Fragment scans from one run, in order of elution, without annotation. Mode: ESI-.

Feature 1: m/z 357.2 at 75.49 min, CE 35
263.3	3
285.3	5
297.0	4
313.3	4
323.4	8
325.5	3
329.1	3
339.3	100
341.3	19

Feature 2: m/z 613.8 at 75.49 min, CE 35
221.9	20
235.2	7
344.0	29
385.9	12
448.9	31
459.5	34
473.4	11
483.4	10
497.3	21
499.5	31
505.5	13
523.3	16
545.1	26
566.9	35
568.0	11
568.9	100
569.7	16
576.2	50
577.3	69
578.1	71
581.0	8
583.8	16
595.2	23
596.0	81
596.6	33
599.2	10
611.1	25
613.8	26

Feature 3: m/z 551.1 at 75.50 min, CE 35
201.1	3
201.8	28
219.8	100
220.7	10
326.6	6
390.0	11
403.0	6
405.4	3
418.4	5
420.9	4
423.4	4
427.0	4
435.5	3
454.3	76
455.2	65
462.6	5
466.6	4
477.0	5
483.1	8
488.9	5
493.5	4
504.5	18
505.6	3
514.3	30
515.2	31
532.8	8
533.4	21
541.9	4

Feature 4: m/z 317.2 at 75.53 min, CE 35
299.2	100
301.2	3

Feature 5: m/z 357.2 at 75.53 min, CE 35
243.4	3
285.4	4
311.2	4
313.2	8
321.3	4
323.4	7
339.3	100
341.4	9

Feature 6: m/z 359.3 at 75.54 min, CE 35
323.3	3
325.4	5
340.8	4
341.4	100
342.6	5
343.4	8

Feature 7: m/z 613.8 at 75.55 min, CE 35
255.1	11
340.3	8
341.2	26
346.2	22
356.1	17
381.1	11
407.3	15
411.2	11
461.4	8
475.2	19
485.3	18
488.3	22
498.2	36
516.3	10
516.9	23
518.3	13
525.4	20
541.4	11
546.2	17
552.0	10
556.1	13
567.1	54
569.0	11
577.1	96
578.2	67
593.9	21
595.2	100
596.2	24

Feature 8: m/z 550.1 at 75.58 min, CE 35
201.9	20
219.8	95
317.0	5
411.1	7
423.9	5
453.3	4
454.2	100
462.4	4
505.4	9
512.3	11
514.2	57
531.4	6
532.1	11
533.3	4
541.0	5

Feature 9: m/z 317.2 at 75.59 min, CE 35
299.2	100

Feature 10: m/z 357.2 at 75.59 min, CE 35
229.2	4
313.1	3
323.3	11
339.3	100
341.3	14

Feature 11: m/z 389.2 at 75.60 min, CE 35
157.2	6
173.0	7
213.3	7
227.3	8
233.2	12
247.1	12
259.2	5
261.2	32
273.0	6
275.1	11
287.2	13
289.2	11
295.2	5
301.5	6
303.2	14
327.4	6
329.3	7
331.7	5
339.5	6
343.7	9
345.3	18
346.9	6
353.1	7
357.2	5
370.7	33
371.4	100
372.4	18
373.4	7

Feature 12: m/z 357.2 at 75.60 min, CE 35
315.1	4
316.1	3
323.1	6
341.3	100
343.3	7

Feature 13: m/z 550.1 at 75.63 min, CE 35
201.9	10
219.8	100
307.1	4
389.2	3
402.9	3
454.3	77
460.4	3
476.2	3
496.4	7
503.3	4
505.2	14
512.3	3
514.3	66
531.6	10
532.4	11
534.8	8
549.8	4

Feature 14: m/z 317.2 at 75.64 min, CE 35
299.3	100
301.2	4

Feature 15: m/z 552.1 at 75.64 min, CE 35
201.8	18
203.9	28
219.9	37
220.8	11
221.9	77
245.7	3
259.8	3
261.2	3
268.3	6
275.0	4
454.2	15
455.3	12
456.2	100
462.5	3
484.1	7
486.9	5
494.3	4
498.3	6
506.2	13
508.2	5
514.3	23
515.9	55
533.6	20
534.2	10
537.5	4

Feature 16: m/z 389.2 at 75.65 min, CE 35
143.1	6
158.9	6
186.9	5
205.2	4
219.3	4
233.0	4
243.3	4
247.0	23
257.4	4
261.3	19
273.2	6
275.1	19
277.1	3
287.4	8
289.3	28
303.3	15
312.1	6
317.3	11
321.0	10
329.4	5
335.6	5
340.4	3
343.0	7
344.9	7
353.4	15
370.7	19
371.4	100
372.3	15

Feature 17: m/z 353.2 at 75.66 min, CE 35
241.3	3
243.3	6
257.1	5
259.2	15
307.0	3
309.1	4
311.1	4
317.1	3
319.1	4
326.2	3
334.7	8
335.4	100
337.3	28

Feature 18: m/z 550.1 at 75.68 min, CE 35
201.7	17
218.0	4
219.8	80
454.3	100
469.7	4
474.1	7
481.7	5
504.3	11
512.2	3
514.2	66
527.0	4
531.6	8
533.0	3

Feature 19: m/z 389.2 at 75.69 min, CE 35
157.0	5
171.0	4
185.1	6
204.8	11
219.3	5
233.1	15
247.2	15
257.1	12
259.0	5
261.1	33
273.2	9
275.1	28
289.3	35
292.9	4
301.4	11
303.1	9
311.3	6
315.6	6
329.3	19
339.2	7
343.0	13
344.9	12
346.2	9
353.3	11
357.3	4
371.3	100
372.3	9
373.3	21

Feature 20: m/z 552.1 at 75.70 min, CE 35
201.9	9
203.7	11
220.0	18
220.9	3
221.9	70
259.7	4
294.1	3
357.2	3
369.3	4
412.1	4
439.4	5
454.1	9
455.2	35
456.2	100
481.9	3
485.4	4
492.1	5
507.3	8
508.5	5
510.5	3
514.2	18
515.5	20
516.2	37
533.7	21

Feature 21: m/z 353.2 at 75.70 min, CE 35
187.0	3
251.3	3
257.2	10
259.2	15
269.2	4
285.3	5
309.2	7
311.2	5
317.3	11
318.1	5
335.2	100
336.3	4
337.3	26

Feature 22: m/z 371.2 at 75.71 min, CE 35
303.0	4
311.3	4
313.3	4
325.4	4
327.2	8
335.3	6
353.3	100
355.5	5

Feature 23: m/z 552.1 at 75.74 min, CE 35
203.9	33
219.9	26
221.9	91
237.8	4
281.9	4
343.3	4
401.4	6
403.1	6
419.5	8
454.3	9
455.4	11
456.2	100
469.0	4
471.5	9
489.6	4
499.9	5
503.3	6
506.3	5
507.1	3
507.9	12
514.1	29
515.2	12
516.1	54
524.2	7
527.7	3
534.3	19

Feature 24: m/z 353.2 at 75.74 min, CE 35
243.4	3
257.2	6
259.4	9
279.2	4
281.6	4
285.0	3
309.2	8
310.9	5
317.0	7
335.2	100
337.2	20

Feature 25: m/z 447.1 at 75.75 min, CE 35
149.0	47
158.9	20
179.1	22
193.0	6
225.2	6
241.1	11
301.9	13
303.7	6
317.3	10
323.4	6
347.2	50
348.0	5
354.4	6
355.4	5
379.6	7
386.5	5
401.3	6
402.1	7
403.1	15
409.3	5
410.4	11
411.4	22
417.3	100
418.4	18
429.1	31
430.0	9
431.2	26
432.1	24

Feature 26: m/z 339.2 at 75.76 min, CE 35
170.0	4
183.0	24
184.1	4
196.9	4
253.1	3
271.3	4
275.3	4
292.9	3
294.9	8
295.5	4
319.2	3
321.3	100
322.0	5
323.3	23

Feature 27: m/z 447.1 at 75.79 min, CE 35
149.0	26
150.9	5
158.8	15
178.9	21
225.2	14
267.2	11
323.0	6
347.1	51
348.1	15
389.3	15
392.5	7
400.4	14
401.1	16
402.3	5
403.2	24
410.4	9
411.4	6
412.1	7
413.1	11
417.2	100
418.2	10
419.0	6
428.2	6
429.1	19
431.1	11
432.3	31
433.3	10
447.0	11

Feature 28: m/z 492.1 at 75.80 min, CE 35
293.3	3
445.3	13
449.2	3
454.3	37
455.3	25
456.3	100
473.9	12
474.9	4

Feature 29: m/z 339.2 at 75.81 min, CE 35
183.1	22
197.1	5
293.2	7
295.1	10
321.2	100
323.3	16

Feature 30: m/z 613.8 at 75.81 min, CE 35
243.2	18
260.4	8
311.2	11
316.1	22
373.0	18
394.0	9
395.0	10
441.5	15
442.9	19
450.9	22
455.0	26
458.2	8
489.4	8
527.3	15
530.7	10
547.8	21
554.0	15
567.2	100
568.0	25
569.1	21
571.3	18
576.1	12
577.2	20
578.4	40
592.6	20
595.2	73
595.8	79
596.4	32

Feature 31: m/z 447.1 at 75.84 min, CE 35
148.9	47
158.9	26
179.0	18
211.0	8
225.0	31
241.0	12
277.1	9
327.3	10
347.1	91
348.2	18
367.4	15
376.0	9
383.2	13
385.6	8
400.9	11
402.2	12
403.3	19
404.5	8
409.3	15
410.4	14
411.2	23
417.2	100
418.2	13
428.4	14
429.2	37
431.3	23
432.2	73
433.3	18

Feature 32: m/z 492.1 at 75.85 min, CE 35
306.8	3
445.2	8
446.4	5
447.6	4
454.2	72
455.3	34
456.3	100
464.5	3
473.1	5
474.2	4

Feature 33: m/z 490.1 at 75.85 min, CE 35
443.4	4
452.3	4
454.2	100
461.1	3
472.2	5

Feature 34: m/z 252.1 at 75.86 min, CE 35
97.0	7
123.1	7
127.2	6
128.9	7
145.9	26
179.3	7
182.0	4
183.3	19
184.1	14
185.0	6
193.3	12
194.2	37
195.3	7
195.9	10
205.1	17
206.9	48
208.1	67
209.2	100
214.7	11
216.8	64
222.0	41
223.1	61
224.1	29
233.4	11
234.2	23
235.3	5
252.1	87

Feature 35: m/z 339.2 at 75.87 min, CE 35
182.9	15
183.9	4
245.4	3
271.2	6
275.3	4
295.1	10
319.3	4
321.3	100
323.3	26

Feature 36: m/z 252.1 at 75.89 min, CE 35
98.8	4
124.1	3
125.0	2
151.1	4
182.0	3
183.0	8
184.3	8
194.0	12
197.4	6
204.9	3
207.2	22
208.3	6
209.1	25
210.2	23
215.0	6
216.0	9
217.0	25
222.1	2
223.2	17
224.3	10
225.0	5
233.2	11
234.2	9
235.3	4
236.3	3
252.1	100

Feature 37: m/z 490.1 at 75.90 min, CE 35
454.2	100
455.3	3
471.2	5
472.1	5
473.2	3

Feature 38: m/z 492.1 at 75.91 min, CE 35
345.1	4
379.5	4
445.6	7
446.3	10
454.2	41
455.3	20
456.1	100
457.3	7
474.4	12
477.0	3

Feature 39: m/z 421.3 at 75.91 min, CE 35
134.3	17
152.8	8
160.7	8
235.2	17
267.1	24
277.3	9
281.4	18
293.4	8
301.5	8
325.3	33
326.3	8
336.1	9
339.4	69
341.6	24
342.2	11
353.1	22
357.2	95
363.7	24
366.5	19
374.7	55
375.4	22
379.4	11
385.3	12
386.2	10
394.3	12
403.3	100
404.0	21
415.3	16

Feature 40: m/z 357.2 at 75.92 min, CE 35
315.2	4
323.2	3
341.3	100
343.2	13

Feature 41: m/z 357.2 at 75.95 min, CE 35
285.3	5
311.0	5
313.2	3
323.4	10
339.3	100
341.3	23

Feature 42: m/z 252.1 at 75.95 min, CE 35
86.1	3
124.0	11
146.1	3
152.8	9
160.9	5
161.6	12
169.2	40
195.3	19
197.4	25
207.1	16
208.1	55
209.3	99
210.2	20
215.1	31
216.1	6
217.0	50
222.5	4
223.2	56
225.3	4
231.4	4
233.0	18
234.1	19
246.1	8
252.2	100

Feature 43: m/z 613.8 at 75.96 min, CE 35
198.2	11
251.2	10
286.3	18
300.2	30
301.3	10
330.9	11
369.0	13
441.3	14
496.2	23
515.4	9
516.4	35
525.5	33
527.1	11
545.5	18
554.0	19
560.8	37
567.2	27
567.9	15
569.3	31
570.3	55
575.3	25
577.4	26
578.3	28
585.9	10
595.3	100
596.2	35
604.5	36
613.6	50

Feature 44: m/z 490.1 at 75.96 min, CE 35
452.3	8
454.2	100
455.3	5
471.6	6

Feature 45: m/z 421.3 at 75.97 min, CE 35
199.4	4
205.1	6
269.3	6
291.2	8
293.2	6
316.5	13
322.0	9
325.2	49
329.3	5
331.3	11
335.1	11
339.4	20
341.3	5
349.4	4
353.2	6
357.3	100
358.0	9
359.3	14
363.3	8
375.5	25
377.1	13
382.9	5
385.0	44
386.3	32
403.3	84
404.5	5
407.0	7
414.5	5

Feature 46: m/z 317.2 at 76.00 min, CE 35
299.3	100

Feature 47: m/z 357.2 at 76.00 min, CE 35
310.9	4
321.2	6
323.3	8
339.3	100
341.2	15

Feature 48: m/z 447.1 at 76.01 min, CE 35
149.0	56
158.9	13
179.1	28
241.0	17
267.2	9
292.8	5
312.3	7
333.3	9
335.2	5
347.1	69
348.3	12
367.3	14
387.4	6
390.3	6
401.9	7
403.4	13
404.6	5
411.1	7
412.3	20
413.3	8
417.2	100
418.3	20
419.2	6
429.6	14
431.4	19
432.4	16
433.3	17
447.3	27

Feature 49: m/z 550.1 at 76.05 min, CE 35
201.9	18
219.9	58
454.3	100
478.0	5
503.8	4
514.2	44
531.4	6
535.4	3
540.6	3

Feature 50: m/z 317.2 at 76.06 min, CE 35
299.3	100
301.3	3

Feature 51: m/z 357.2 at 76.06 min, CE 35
243.3	6
299.2	3
313.3	4
321.3	3
323.2	11
339.3	100
341.2	27

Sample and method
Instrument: LTQ-FT (Thermo Fisher Scientific)
Sample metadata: blank or medium control
Dataset: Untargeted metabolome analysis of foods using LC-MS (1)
